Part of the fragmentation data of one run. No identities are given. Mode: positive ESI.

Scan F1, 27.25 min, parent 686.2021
Ion m/z	abundance
149.0449	499
221.0844	642
225.0436	387
341.0182	819
342.0178	458
343.0158	999
355.0706	579
356.0716	296
357.0677	582
359.0289	642
360.0296	307
361.0265	709
429.0889	240
431.0870	472

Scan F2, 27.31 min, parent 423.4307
Ion m/z	abundance
140.0402	999
141.0884	42
349.4304	106
387.4330	45
405.3804	359
406.4808	69

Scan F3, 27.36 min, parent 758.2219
Ion m/z	abundance
147.0661	145
149.0449	473
184.0734	999
221.0845	389
225.0431	226
239.0955	108
281.0512	749
299.0619	558
341.0178	591
344.9763	138
355.0702	385
359.0291	400
415.0369	452
429.0890	112

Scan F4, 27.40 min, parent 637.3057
Ion m/z	abundance
353.2506	100
525.2661	54
581.3324	999
629.0000	317
629.6506	95

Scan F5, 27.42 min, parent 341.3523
Ion m/z	abundance
181.0326	168
209.1193	286
221.2384	161
229.1692	217
267.1958	357
281.2948	333
283.3493	178
285.3182	231
299.3485	423
305.1343	157
313.3425	333
323.3795	999
324.3466	643
325.0486	239

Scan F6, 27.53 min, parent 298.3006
Ion m/z	abundance
261.2470	55
263.2271	435
280.2327	108
281.2679	999
298.3036	318

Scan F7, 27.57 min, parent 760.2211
Ion m/z	abundance
183.9739	999
280.9642	327
281.9944	118
283.0341	134
299.0091	78
429.1248	102
430.1175	132
431.0892	199
503.1226	168
504.1238	128
505.0811	468
525.2645	43
631.4695	48
743.0496	112

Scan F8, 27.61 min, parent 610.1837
Ion m/z	abundance
147.0658	44
149.0450	145
221.0845	311
239.0951	90
266.9991	120
281.0514	205
285.0099	204
299.0620	131
355.0703	999
400.9848	147
415.0370	90
418.9958	42

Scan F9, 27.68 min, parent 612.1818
Ion m/z	abundance
149.0451	299
221.0845	411
223.0804	165
266.9997	202
268.9973	171
281.0522	256
283.0477	184
285.0096	307
286.0100	171
287.0070	226
355.0704	525
356.0704	363
357.0682	999
402.9823	221

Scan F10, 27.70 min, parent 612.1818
Ion m/z	abundance
355.1028	576
356.1238	396
357.1169	999
371.1995	40
373.2215	47
579.2627	91
594.5103	44
595.4817	141

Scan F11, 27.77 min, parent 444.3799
Ion m/z	abundance
311.2501	538
325.2358	110
333.2344	94
359.9496	164
371.2248	141
384.4717	200
385.4272	170
386.9448	271
388.3365	210
399.4471	193
426.5195	999
427.4424	522
428.3388	135
429.1842	409

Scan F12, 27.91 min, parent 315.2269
Ion m/z	abundance
296.3315	202
297.3350	320
315.2274	999

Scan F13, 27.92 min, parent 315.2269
Ion m/z	abundance
296.3040	140
297.3126	999
298.3034	59

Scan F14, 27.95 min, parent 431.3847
Ion m/z	abundance
98.9841	999
128.9536	63
149.0456	103
208.9527	94
210.9476	51
303.2498	41
311.2945	64
312.2984	268
343.0168	189
361.0258	117

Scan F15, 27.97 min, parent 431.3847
Ion m/z	abundance
163.1507	117
173.0320	205
198.1918	122
209.1103	142
226.2602	86
227.1172	143
228.1399	426
244.0611	999
312.3269	112
318.8889	206
320.8683	421
343.0811	298
413.3138	214
414.2824	99

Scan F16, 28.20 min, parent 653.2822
Ion m/z	abundance
329.0971	143
369.1830	51
409.0634	156
541.1573	575
597.2198	999
653.2825	430

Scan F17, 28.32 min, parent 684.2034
Ion m/z	abundance
149.0449	273
207.0324	99
221.0844	470
225.0431	263
239.0950	131
266.9988	90
281.0512	190
285.0100	162
299.0617	115
341.0177	999
355.0702	688
359.0287	752
400.9848	142
429.0885	390

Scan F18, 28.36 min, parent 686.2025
Ion m/z	abundance
149.0450	439
221.0845	689
225.0437	370
281.0515	239
341.0177	844
342.0182	515
343.0160	999
355.0706	635
356.0707	321
357.0678	764
359.0294	564
360.0291	362
361.0259	780
431.0861	471

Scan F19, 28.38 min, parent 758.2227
Ion m/z	abundance
147.0657	173
149.0449	595
184.0734	999
221.0846	410
225.0433	299
281.0513	886
285.0098	180
299.0621	552
326.9656	167
341.0179	563
344.9771	204
355.0704	207
359.0288	386
415.0365	185

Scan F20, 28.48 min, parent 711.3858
Ion m/z	abundance
369.0848	217
447.1614	50
613.6647	52
651.4762	62
652.5897	109
653.4676	999
693.3609	48

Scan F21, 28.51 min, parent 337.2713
Ion m/z	abundance
97.0919	62
123.0666	84
151.1018	91
179.1071	126
235.2287	75
263.2231	84
279.1747	108
280.2079	73
291.3520	97
295.2698	117
307.2761	656
314.8623	76
319.3402	999
320.3213	119

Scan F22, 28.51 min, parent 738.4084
Ion m/z	abundance
191.1433	17
213.1254	109
548.2733	218
738.4083	999

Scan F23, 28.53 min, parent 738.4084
Ion m/z	abundance
213.1114	58
532.3871	49
548.3483	999
549.4073	235
720.4272	44

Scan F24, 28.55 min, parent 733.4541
Ion m/z	abundance
184.0406	999
185.1355	121
503.8970	131
613.6228	181
648.3462	99
649.2493	188
657.7180	143
671.4794	123
675.5284	280
687.6987	113
698.5154	175
715.6667	620
716.4973	589
725.3651	121

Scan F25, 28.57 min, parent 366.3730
Ion m/z	abundance
156.1053	84
170.1506	108
184.1704	207
198.2274	290
212.1809	437
226.1890	681
254.2386	834
268.2495	840
282.2918	999
296.3257	742
306.7130	70
309.1756	114
348.3929	316
349.3047	172

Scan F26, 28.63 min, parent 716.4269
Ion m/z	abundance
165.1069	62
191.0972	115
207.0629	579
285.2045	45
410.1664	999
508.3719	85
545.7612	58
546.5278	56
548.1095	386
604.3251	217
660.4730	489
698.4444	74
699.6356	142

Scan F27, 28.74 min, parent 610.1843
Ion m/z	abundance
149.0450	130
221.0846	310
239.0953	90
266.9991	110
281.0515	200
285.0100	210
299.0621	143
355.0704	999
400.9848	157
415.0374	104
418.9949	40

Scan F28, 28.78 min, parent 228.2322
Ion m/z	abundance
102.0461	176
105.0064	94
128.0973	244
136.0789	93
143.0300	119
168.1774	288
170.1819	211
171.1858	124
183.1879	113
184.1809	131
192.2411	166
209.2587	110
210.1704	665
211.2169	999

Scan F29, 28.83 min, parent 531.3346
Ion m/z	abundance
250.1316	293
445.9757	258
447.0071	128
456.3463	136
469.4350	232
471.4014	301
472.3060	134
473.1551	213
475.2577	130
486.4441	176
489.3447	149
513.5162	999
514.3643	420
522.9319	187

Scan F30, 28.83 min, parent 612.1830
Ion m/z	abundance
149.0450	666
221.0842	727
223.0814	325
266.9987	400
268.9956	282
281.0516	427
283.0487	363
285.0097	817
287.0068	608
299.0614	347
355.0700	604
356.0715	413
357.0677	999
402.9827	449

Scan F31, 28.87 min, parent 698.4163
Ion m/z	abundance
191.1172	41
221.0114	69
295.0496	82
369.0812	141
452.1957	165
508.3831	346
586.3146	81
642.3610	999
642.9868	54
681.4355	77

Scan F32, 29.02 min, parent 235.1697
Ion m/z	abundance
128.8924	148
131.0688	161
135.0241	73
138.0194	88
151.0783	180
153.1801	88
157.1037	88
158.1277	78
175.1222	126
177.1065	341
179.0757	805
193.0609	883
207.1722	221
217.1781	999

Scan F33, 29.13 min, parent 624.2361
Ion m/z	abundance
147.0656	146
149.0448	481
167.0551	65
207.0329	224
209.0108	42
221.0846	999
225.0431	699
239.0951	257
281.0513	309
295.1032	117
299.0616	251
341.0183	40

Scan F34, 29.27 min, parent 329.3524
Ion m/z	abundance
175.0677	238
189.1403	95
203.2358	131
209.1505	176
245.0826	94
251.0539	468
252.9050	563
255.0872	136
268.2964	117
273.1768	252
300.2752	110
301.3021	999
311.2245	761
312.3277	158

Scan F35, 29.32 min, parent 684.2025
Ion m/z	abundance
147.0659	85
149.0450	261
221.0846	458
225.0434	245
239.0951	139
266.9995	95
281.0515	184
285.0099	181
299.0620	129
341.0179	999
355.0704	674
359.0288	724
400.9852	137
429.0886	410

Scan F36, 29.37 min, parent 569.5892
Ion m/z	abundance
284.2950	482
285.2983	999
286.3014	507

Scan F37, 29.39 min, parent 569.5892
Ion m/z	abundance
284.2563	534
285.2660	999
286.2752	577

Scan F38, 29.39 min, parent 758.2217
Ion m/z	abundance
147.0655	126
149.0449	543
184.0735	999
221.0844	437
225.0430	253
281.0512	797
285.0099	120
299.0616	510
326.9672	144
341.0177	628
344.9777	162
355.0709	322
359.0290	482
415.0364	404

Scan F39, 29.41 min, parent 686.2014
Ion m/z	abundance
221.0848	587
225.0435	286
341.0178	724
342.0183	438
343.0153	810
355.0704	669
356.0704	399
357.0678	845
359.0287	521
360.0283	340
361.0260	545
429.0888	494
430.0890	391
431.0872	999

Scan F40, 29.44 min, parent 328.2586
Ion m/z	abundance
97.1010	6
282.3161	5
298.3105	17
300.3264	123
310.3108	58
328.2589	999

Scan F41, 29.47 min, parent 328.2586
Ion m/z	abundance
250.9694	47
252.9339	89
272.9666	44
298.2561	44
300.2994	999
310.2275	541
311.1624	66

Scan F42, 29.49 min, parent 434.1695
Ion m/z	abundance
98.9839	546
128.9244	53
128.9533	224
163.0609	82
237.0794	999
268.3273	51

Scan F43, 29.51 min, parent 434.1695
Ion m/z	abundance
237.1409	269
321.0614	107
322.0894	47
322.9642	140
325.0236	103
385.1192	999
385.7576	46
391.1991	42
399.2869	57
417.2922	277

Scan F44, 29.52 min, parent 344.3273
Ion m/z	abundance
128.9539	40
149.0588	57
173.0959	82
201.1275	999
219.1391	75

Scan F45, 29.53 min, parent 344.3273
Ion m/z	abundance
173.1353	63
177.1848	47
201.0872	999
219.1557	121
263.1011	54
271.1551	43
299.2423	52
302.2577	55
326.3610	270
327.3074	180

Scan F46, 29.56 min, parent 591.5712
Ion m/z	abundance
253.2452	149
306.3129	701
308.3449	999
392.4582	108
505.7084	168
507.4261	124
531.5532	132
532.4772	227
533.7043	180
548.1342	192
548.9950	125
561.7130	143
573.5960	603
574.6169	629

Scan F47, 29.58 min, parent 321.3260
Ion m/z	abundance
151.1328	86
165.1309	74
195.1112	92
208.9502	86
219.1547	93
239.0516	113
261.1367	159
262.0699	81
265.1846	80
279.1781	94
293.1263	117
303.2869	999
304.3102	273
305.3082	196

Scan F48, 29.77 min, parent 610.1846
Ion m/z	abundance
149.0449	140
221.0846	306
239.0954	99
266.9992	106
281.0514	196
285.0099	222
299.0622	127
311.2945	116
355.0703	999
400.9851	150
415.0374	98
418.9956	40

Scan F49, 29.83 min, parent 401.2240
Ion m/z	abundance
193.1483	58
311.3117	40
341.2294	64
345.1952	999
346.2113	224
383.4093	235
384.3219	112

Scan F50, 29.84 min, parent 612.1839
Ion m/z	abundance
149.0450	671
221.0845	714
223.0809	320
266.9995	410
268.9958	274
281.0514	374
283.0486	287
285.0099	639
286.0095	317
287.0066	497
355.0703	619
356.0704	343
357.0675	999
402.9815	469

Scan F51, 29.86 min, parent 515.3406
Ion m/z	abundance
128.9535	84
385.1893	45
403.2047	264
441.2554	342
459.2665	999

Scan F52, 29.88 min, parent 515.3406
Ion m/z	abundance
433.0551	67
441.3063	268
459.3396	999
471.2034	46
497.3757	235
498.2924	67
506.6535	42

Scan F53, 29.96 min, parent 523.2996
Ion m/z	abundance
116.9685	138
193.0834	108
221.1376	121
309.2827	62
325.1761	521
401.2608	999
505.3585	130

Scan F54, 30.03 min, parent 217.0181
Ion m/z	abundance
109.0973	40
111.0493	233
147.0331	44
155.0707	935
157.1548	578
173.0779	750
175.0746	59
175.9937	91
189.1522	44
199.1494	999

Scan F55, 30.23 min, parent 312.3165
Ion m/z	abundance
275.2722	46
277.2840	418
294.3207	100
295.2931	999

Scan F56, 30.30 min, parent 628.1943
Ion m/z	abundance
223.0585	332
298.1698	70
341.4095	160
355.1591	221
371.1400	999
373.1798	90
445.2564	206
543.4212	155
565.6755	69
592.7045	73
593.3554	139
606.5356	68
610.7100	259
611.5082	394

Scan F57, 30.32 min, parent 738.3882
Ion m/z	abundance
368.3517	49
536.6989	42
548.2975	376
549.3352	66
638.6079	48
657.8996	44
694.5761	157
695.4995	999
703.4504	42
716.7615	49
720.4737	144
721.6028	71

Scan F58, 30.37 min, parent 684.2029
Ion m/z	abundance
147.0657	77
149.0450	260
207.0330	84
221.0845	442
225.0432	232
239.0951	125
281.0514	169
285.0098	152
299.0621	135
341.0178	999
355.0702	679
359.0289	674
400.9849	153
429.0887	407

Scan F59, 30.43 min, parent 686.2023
Ion m/z	abundance
149.0451	528
221.0847	635
223.0798	218
225.0431	420
341.0177	933
342.0178	499
343.0157	999
355.0701	692
356.0708	270
357.0686	662
359.0289	686
360.0294	349
361.0264	683
431.0865	510

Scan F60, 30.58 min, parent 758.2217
Ion m/z	abundance
147.0654	121
149.0449	341
184.0734	999
221.0844	401
225.0437	175
239.0946	109
281.0512	879
299.0617	581
341.0179	509
355.0702	444
359.0290	395
415.0370	556
429.0888	299
503.1096	97

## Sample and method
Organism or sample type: Homo sapiens
MS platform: LTQ Orbitrap Velos
Time: 18 hours
Treatment: MERS-CoV delta16 mutant infection
Method: lipidomics, positive mode
Material: Calu-3 2B4 cells
Data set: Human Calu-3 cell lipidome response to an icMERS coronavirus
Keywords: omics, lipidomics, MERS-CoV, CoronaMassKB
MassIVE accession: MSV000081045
